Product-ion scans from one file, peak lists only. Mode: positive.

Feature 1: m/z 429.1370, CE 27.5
[73.047, 9]
[91.058, 9]
[97.029, 5]
[98.976, 16]
[107.049, 7]
[121.029, 7]
[149.058, 5]
[167.055, 6]
[237.027, 5]
[267.086, 6]
[359.030, 7]
[429.137, 999]

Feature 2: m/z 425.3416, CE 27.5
[67.055, 311]
[81.071, 662]
[91.055, 338]
[93.070, 704]
[95.086, 810]
[105.070, 565]
[107.086, 999]
[109.102, 644]
[119.086, 741]
[121.101, 493]
[131.086, 362]
[133.101, 465]
[135.117, 398]
[145.101, 375]
[147.117, 634]
[157.101, 382]
[159.117, 433]
[173.133, 386]
[199.148, 359]
[285.221, 344]
[407.334, 426]
[425.345, 683]

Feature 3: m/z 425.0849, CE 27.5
[101.009, 186]
[119.019, 204]
[131.019, 71]
[143.019, 312]
[145.035, 116]
[155.019, 168]
[157.035, 151]
[161.030, 340]
[167.019, 102]
[169.035, 58]
[173.030, 202]
[175.045, 67]
[185.030, 395]
[187.045, 70]
[197.030, 170]
[203.041, 124]
[245.051, 999]
[257.051, 71]
[263.061, 248]
[275.061, 200]
[305.072, 156]
[365.092, 74]

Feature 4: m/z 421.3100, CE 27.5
[67.055, 398]
[79.055, 294]
[81.071, 671]
[93.070, 493]
[95.086, 876]
[105.070, 615]
[107.086, 814]
[109.101, 421]
[119.086, 980]
[121.102, 438]
[131.086, 347]
[133.101, 438]
[145.101, 464]
[147.117, 303]
[157.101, 337]
[159.117, 486]
[163.149, 308]
[173.133, 332]
[175.148, 999]
[187.148, 322]
[199.148, 336]
[201.164, 426]

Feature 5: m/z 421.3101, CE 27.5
[69.071, 244]
[81.071, 447]
[93.070, 423]
[95.086, 604]
[105.070, 499]
[107.086, 537]
[109.102, 308]
[119.086, 783]
[121.102, 378]
[131.086, 256]
[133.101, 349]
[135.117, 244]
[145.101, 375]
[147.117, 219]
[157.101, 203]
[159.117, 253]
[163.148, 282]
[173.133, 297]
[175.148, 688]
[199.148, 320]
[201.164, 460]
[421.307, 999]

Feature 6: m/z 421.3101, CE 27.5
[67.055, 129]
[69.071, 155]
[81.071, 292]
[93.071, 173]
[95.086, 324]
[105.070, 243]
[107.086, 256]
[109.102, 135]
[119.086, 444]
[121.101, 160]
[133.101, 288]
[145.101, 202]
[147.117, 151]
[157.101, 136]
[159.117, 173]
[161.132, 132]
[173.133, 160]
[175.148, 420]
[199.148, 230]
[201.164, 220]
[375.305, 226]
[421.305, 999]

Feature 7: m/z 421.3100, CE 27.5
[81.071, 408]
[91.055, 249]
[93.071, 390]
[95.086, 483]
[105.070, 462]
[107.086, 458]
[109.102, 223]
[119.086, 900]
[121.101, 260]
[131.086, 331]
[133.101, 322]
[145.101, 448]
[147.117, 213]
[157.101, 232]
[159.117, 276]
[173.133, 277]
[175.148, 385]
[187.148, 324]
[199.148, 383]
[201.164, 305]
[375.305, 375]
[421.308, 999]

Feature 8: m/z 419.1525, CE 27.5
[69.034, 6]
[85.029, 8]
[86.097, 10]
[98.976, 10]
[147.145, 5]
[163.039, 7]
[219.018, 11]
[234.988, 5]
[237.027, 6]
[287.111, 35]
[364.118, 5]
[419.152, 999]

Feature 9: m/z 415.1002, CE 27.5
[71.939, 107]
[103.874, 115]
[111.893, 118]
[151.014, 124]
[151.167, 127]
[363.795, 121]
[415.101, 999]

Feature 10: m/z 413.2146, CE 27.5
[67.055, 5]
[85.029, 9]
[109.102, 7]
[179.035, 6]
[203.053, 12]
[211.007, 8]
[239.002, 12]
[293.159, 11]
[311.172, 5]
[413.215, 999]

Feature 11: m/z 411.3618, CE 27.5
[67.055, 259]
[69.071, 321]
[81.071, 615]
[93.071, 362]
[95.086, 999]
[105.070, 346]
[107.086, 505]
[109.102, 395]
[119.086, 398]
[121.101, 480]
[123.117, 266]
[133.101, 296]
[135.117, 357]
[147.117, 274]
[149.133, 308]
[161.133, 248]
[163.148, 342]
[175.148, 350]
[189.164, 342]
[203.180, 341]
[393.352, 397]
[411.367, 661]

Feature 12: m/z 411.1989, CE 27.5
[81.070, 7]
[93.070, 6]
[95.086, 5]
[105.070, 5]
[107.086, 6]
[149.133, 6]
[411.199, 999]

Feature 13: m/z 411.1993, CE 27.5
[55.055, 6]
[67.055, 6]
[69.034, 7]
[79.055, 6]
[81.070, 12]
[83.050, 17]
[83.086, 7]
[85.029, 10]
[93.071, 13]
[105.070, 10]
[107.086, 12]
[109.102, 10]
[119.086, 8]
[120.081, 11]
[121.102, 13]
[149.133, 16]
[151.111, 7]
[167.143, 18]
[209.154, 11]
[231.136, 14]
[249.147, 19]
[411.198, 999]

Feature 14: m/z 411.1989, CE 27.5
[69.651, 15]
[411.200, 999]

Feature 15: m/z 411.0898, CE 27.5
[62.411, 13]
[62.835, 15]
[69.832, 62]
[71.487, 12]
[86.565, 13]
[110.750, 15]
[173.234, 13]
[343.186, 14]
[411.090, 999]

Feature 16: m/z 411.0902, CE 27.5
[56.966, 25]
[68.992, 22]
[90.884, 23]
[109.924, 25]
[143.002, 39]
[156.976, 76]
[174.986, 35]
[197.007, 37]
[206.991, 29]
[225.001, 159]
[243.012, 32]
[312.982, 45]
[313.018, 173]
[330.992, 34]
[331.028, 49]
[359.663, 27]
[411.091, 999]

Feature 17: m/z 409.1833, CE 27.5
[69.449, 17]
[247.131, 31]
[409.183, 999]

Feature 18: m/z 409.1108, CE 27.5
[69.896, 89]
[145.035, 35]
[145.835, 16]
[155.019, 26]
[172.076, 19]
[292.018, 21]
[303.094, 23]
[334.376, 21]
[387.766, 16]
[409.111, 999]

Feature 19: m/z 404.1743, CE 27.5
[56.966, 138]
[71.952, 33]
[98.976, 999]
[116.986, 492]
[122.036, 47]
[134.997, 145]
[137.060, 462]
[140.002, 37]
[179.002, 22]
[197.012, 20]
[220.004, 28]
[224.096, 23]
[226.111, 224]
[235.028, 719]
[238.014, 18]
[244.122, 63]
[253.038, 838]
[268.123, 41]
[271.049, 19]
[276.054, 103]
[344.153, 84]
[404.174, 722]

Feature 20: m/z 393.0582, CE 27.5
[71.042, 999]
[121.946, 467]
[137.086, 446]
[314.904, 444]

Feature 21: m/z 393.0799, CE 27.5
[56.966, 354]
[69.034, 305]
[85.029, 481]
[97.029, 406]
[98.976, 999]
[110.976, 296]
[145.035, 275]
[155.019, 337]
[156.975, 401]
[158.997, 307]
[173.030, 280]
[189.061, 282]
[198.986, 567]
[201.061, 299]
[219.018, 552]
[221.051, 496]
[234.986, 301]
[237.028, 508]
[245.052, 273]
[279.092, 350]
[291.093, 361]
[393.079, 595]

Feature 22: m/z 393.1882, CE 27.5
[98.976, 7]
[109.102, 5]
[167.070, 5]
[393.188, 999]

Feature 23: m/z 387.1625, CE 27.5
[69.034, 6]
[70.930, 11]
[70.934, 6]
[85.029, 10]
[98.976, 7]
[225.110, 7]
[387.162, 999]

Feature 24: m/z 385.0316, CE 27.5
[56.966, 38]
[98.976, 391]
[101.009, 26]
[116.986, 225]
[119.019, 72]
[134.997, 69]
[177.009, 156]
[201.010, 23]
[219.020, 241]
[243.020, 103]
[258.998, 129]
[260.000, 38]
[260.997, 124]
[261.031, 999]
[262.032, 63]
[277.009, 145]
[278.010, 36]
[279.007, 147]
[282.999, 35]
[301.010, 44]
[303.009, 28]
[385.033, 160]

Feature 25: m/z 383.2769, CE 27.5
[55.055, 6]
[67.055, 7]
[69.070, 6]
[69.878, 16]
[81.070, 11]
[89.870, 5]
[91.055, 6]
[93.070, 9]
[95.086, 13]
[105.070, 6]
[107.086, 8]
[109.101, 7]
[111.045, 5]
[135.080, 5]
[135.117, 5]
[307.097, 6]
[383.277, 999]

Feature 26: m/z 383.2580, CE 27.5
[67.055, 444]
[79.055, 294]
[81.071, 438]
[91.055, 485]
[93.070, 999]
[95.086, 479]
[105.070, 771]
[107.086, 498]
[109.102, 348]
[119.086, 711]
[121.101, 489]
[123.081, 331]
[131.086, 307]
[133.101, 353]
[145.101, 416]
[149.096, 298]
[151.075, 383]
[157.101, 439]
[165.091, 300]
[203.143, 308]
[221.153, 643]
[383.256, 803]

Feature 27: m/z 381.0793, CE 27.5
[61.640, 64]
[69.589, 420]
[108.085, 53]
[116.591, 54]
[194.796, 51]
[381.080, 999]

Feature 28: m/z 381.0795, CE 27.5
[70.022, 156]
[70.026, 122]
[214.850, 93]
[381.079, 999]

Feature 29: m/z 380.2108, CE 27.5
[56.966, 123]
[71.953, 15]
[72.082, 24]
[95.086, 14]
[265.148, 47]
[283.158, 249]
[291.163, 46]
[293.179, 19]
[295.158, 32]
[301.168, 77]
[303.162, 18]
[306.174, 17]
[309.174, 194]
[321.174, 186]
[327.185, 51]
[332.189, 13]
[339.184, 477]
[357.195, 999]
[358.197, 21]
[362.200, 41]
[375.206, 183]
[380.211, 127]

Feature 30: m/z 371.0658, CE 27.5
[56.966, 260]
[69.034, 107]
[84.960, 85]
[85.029, 207]
[91.058, 129]
[97.029, 102]
[98.976, 688]
[110.976, 290]
[116.986, 334]
[128.986, 267]
[134.997, 89]
[143.002, 88]
[146.996, 140]
[150.055, 403]
[152.986, 95]
[170.996, 138]
[209.091, 105]
[219.018, 523]
[237.028, 999]
[329.054, 280]
[347.065, 90]
[371.065, 370]

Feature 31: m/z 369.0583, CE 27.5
[85.029, 275]
[101.008, 245]
[108.009, 190]
[161.030, 347]
[189.024, 203]
[249.046, 336]
[369.057, 999]

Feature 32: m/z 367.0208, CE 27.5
[101.009, 21]
[119.019, 65]
[137.029, 17]
[158.999, 16]
[177.010, 186]
[201.009, 19]
[217.041, 31]
[219.020, 227]
[225.008, 16]
[243.020, 88]
[259.000, 16]
[260.001, 24]
[261.031, 999]
[262.032, 24]
[278.012, 18]
[283.000, 21]
[284.001, 70]
[284.046, 27]
[301.011, 34]
[302.012, 92]
[303.010, 17]
[344.023, 54]

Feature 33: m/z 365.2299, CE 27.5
[55.055, 9]
[58.929, 8]
[67.055, 15]
[69.071, 14]
[79.055, 23]
[81.071, 24]
[83.050, 18]
[91.055, 14]
[93.071, 16]
[95.086, 25]
[97.065, 15]
[105.070, 22]
[107.086, 20]
[109.065, 9]
[109.101, 14]
[121.101, 10]
[133.102, 16]
[145.101, 10]
[192.138, 10]
[337.804, 10]
[347.223, 10]
[365.230, 999]

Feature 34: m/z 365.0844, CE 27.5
[53.988, 33]
[127.940, 39]
[185.042, 421]
[203.053, 999]

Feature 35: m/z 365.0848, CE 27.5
[52.071, 60]
[56.965, 72]
[69.034, 69]
[98.976, 212]
[101.009, 128]
[119.019, 113]
[128.986, 69]
[131.019, 120]
[145.035, 139]
[158.997, 104]
[159.050, 131]
[173.029, 86]
[185.042, 193]
[203.053, 396]
[203.070, 78]
[215.076, 85]
[219.018, 85]
[221.051, 147]
[239.041, 70]
[279.093, 195]
[305.108, 194]
[365.085, 999]

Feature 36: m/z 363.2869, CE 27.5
[55.055, 5]
[57.071, 9]
[67.055, 13]
[69.071, 11]
[79.055, 5]
[81.071, 18]
[93.070, 9]
[95.086, 18]
[105.070, 6]
[107.086, 6]
[109.102, 7]
[119.086, 5]
[133.086, 5]
[363.287, 999]

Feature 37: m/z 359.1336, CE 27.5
[69.034, 106]
[79.055, 77]
[85.029, 288]
[86.097, 76]
[91.055, 328]
[95.050, 75]
[97.029, 111]
[98.976, 115]
[105.034, 108]
[107.050, 81]
[109.065, 217]
[119.049, 142]
[119.061, 88]
[133.029, 771]
[135.044, 90]
[137.060, 594]
[163.039, 188]
[165.055, 793]
[167.071, 95]
[182.058, 75]
[197.081, 999]
[359.132, 917]

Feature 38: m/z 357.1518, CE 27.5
[69.034, 7]
[69.071, 7]
[69.886, 10]
[69.890, 14]
[81.034, 5]
[85.029, 11]
[91.055, 5]
[97.029, 7]
[98.976, 15]
[119.085, 9]
[133.064, 6]
[137.060, 11]
[147.044, 6]
[161.060, 8]
[167.070, 13]
[195.100, 15]
[203.053, 6]
[209.081, 6]
[251.069, 9]
[265.085, 7]
[283.094, 7]
[357.152, 999]

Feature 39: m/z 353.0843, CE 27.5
[59.902, 25]
[69.947, 153]
[119.015, 29]
[264.084, 29]
[272.068, 31]
[334.749, 30]
[353.085, 999]

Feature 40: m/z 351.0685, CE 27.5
[69.780, 172]
[69.784, 79]
[171.380, 35]
[213.462, 33]
[341.875, 34]
[351.069, 999]

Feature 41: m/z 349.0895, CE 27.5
[119.019, 84]
[143.020, 85]
[199.176, 65]
[229.020, 83]
[258.177, 69]
[280.885, 71]
[349.087, 999]

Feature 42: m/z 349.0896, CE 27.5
[72.934, 46]
[77.079, 42]
[229.020, 105]
[247.031, 87]
[349.087, 999]

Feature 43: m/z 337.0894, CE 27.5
[104.004, 30]
[171.012, 36]
[190.848, 30]
[200.223, 30]
[337.089, 999]

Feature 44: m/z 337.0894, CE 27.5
[57.260, 69]
[70.192, 281]
[215.535, 71]
[337.087, 999]

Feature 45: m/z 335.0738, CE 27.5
[51.621, 39]
[66.642, 47]
[70.191, 156]
[73.400, 43]
[84.439, 45]
[94.780, 40]
[97.368, 42]
[107.343, 39]
[124.774, 45]
[335.073, 999]

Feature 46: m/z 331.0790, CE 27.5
[85.029, 126]
[97.029, 54]
[98.985, 81]
[108.081, 55]
[280.843, 49]
[331.078, 999]

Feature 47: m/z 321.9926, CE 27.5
[98.976, 32]
[116.986, 16]
[119.019, 15]
[158.999, 15]
[177.009, 117]
[182.998, 17]
[201.009, 72]
[219.020, 999]
[220.022, 24]
[238.955, 21]
[242.036, 41]
[256.966, 82]
[261.030, 13]
[274.977, 17]
[279.983, 12]
[280.965, 13]
[298.977, 346]
[321.993, 35]

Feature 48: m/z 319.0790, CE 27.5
[90.027, 135]
[104.126, 125]
[185.030, 157]
[319.078, 999]

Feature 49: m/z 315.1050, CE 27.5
[82.066, 48]
[85.029, 8]
[97.029, 6]
[98.976, 7]
[143.019, 5]
[153.066, 74]
[185.041, 8]
[195.076, 16]
[203.053, 52]
[219.965, 5]
[310.088, 5]
[315.105, 999]

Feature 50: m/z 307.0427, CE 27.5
[86.060, 721]
[114.055, 999]
[164.144, 630]
[275.125, 777]
[307.043, 956]

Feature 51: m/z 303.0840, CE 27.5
[70.066, 195]
[85.029, 264]
[200.983, 196]
[303.084, 999]

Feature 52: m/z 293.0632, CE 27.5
[69.881, 213]
[114.055, 56]
[143.019, 48]
[220.878, 42]
[269.011, 52]
[293.063, 999]

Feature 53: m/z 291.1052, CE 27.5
[56.966, 126]
[85.029, 42]
[98.976, 131]
[101.009, 67]
[116.986, 41]
[119.019, 86]
[124.991, 40]
[131.019, 60]
[143.002, 62]
[143.019, 46]
[145.035, 53]
[147.050, 92]
[155.019, 38]
[161.030, 110]
[170.997, 39]
[171.050, 38]
[173.030, 52]
[189.062, 74]
[201.061, 83]
[203.041, 35]
[221.051, 38]
[291.106, 999]

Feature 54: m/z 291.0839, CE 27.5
[55.928, 255]
[184.146, 378]
[291.082, 999]

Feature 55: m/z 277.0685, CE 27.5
[69.955, 394]
[69.959, 204]
[119.019, 131]
[130.019, 132]
[277.069, 999]

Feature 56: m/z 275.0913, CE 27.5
[98.976, 188]
[115.054, 227]
[141.070, 638]
[144.057, 152]
[161.060, 191]
[169.065, 470]
[171.044, 168]
[186.068, 246]
[187.075, 384]
[189.056, 257]
[191.070, 198]
[197.060, 468]
[201.091, 195]
[203.069, 162]
[215.071, 545]
[229.086, 399]
[231.065, 211]
[243.066, 271]
[247.097, 304]
[257.081, 503]
[260.068, 506]
[275.090, 999]

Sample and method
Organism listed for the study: Ilex latifolia
Mass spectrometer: Q Exactive
Data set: Reference metabolome of Ilex latifolia, several tissues, redundant spectra removed
